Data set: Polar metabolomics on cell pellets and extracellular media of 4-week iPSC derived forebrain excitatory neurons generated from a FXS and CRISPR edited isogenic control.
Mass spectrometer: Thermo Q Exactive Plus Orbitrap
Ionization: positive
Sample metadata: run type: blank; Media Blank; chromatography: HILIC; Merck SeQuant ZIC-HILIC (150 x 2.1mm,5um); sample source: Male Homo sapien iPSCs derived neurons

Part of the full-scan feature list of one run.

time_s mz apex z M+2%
654 309.227 4.1e4 - -
654 122.060 3.9e4 - -
654 113.035 3.7e4 - -
655 223.119 5.1e5 - -
655 262.888 4.2e5 - -
655 284.197 2.7e5 1 -
655 244.024 2.2e5 - -
655 268.177 1.7e5 - -
655 140.038 1.1e5 - -
655 158.912 8.8e4 - -
655 114.105 5.2e4 - -
655 205.086 4.4e4 - -
657 224.979 2.0e5 - -
657 239.106 1.5e5 - -
657 280.169 1.2e5 - -
657 284.870 9.0e4 - -
657 240.957 7.3e4 - -
657 251.096 5.2e4 - -
657 354.026 4.7e4 - -
657 303.912 4.6e4 - -
657 358.233 3.8e4 - -
657 198.149 3.7e4 - -
657 116.075 3.7e4 - -
657 204.123 3.3e4 - -
658 164.921 4.3e5 - -
658 223.945 1.1e5 - -
658 180.894 9.0e4 - -
658 204.913 8.8e4 - -
658 262.897 6.5e4 - -
658 133.076 6.5e4 - -
658 284.879 5.2e4 - -
658 222.911 5.1e4 - -
658 205.947 5.0e4 - -
659 106.053 6.1e4 - -
659 215.158 4.8e4 - -
661 208.170 4.7e4 - -
661 108.045 4.6e4 - -
661 140.021 4.1e4 - -
661 133.101 3.6e4 - -
661 185.128 3.6e4 - -
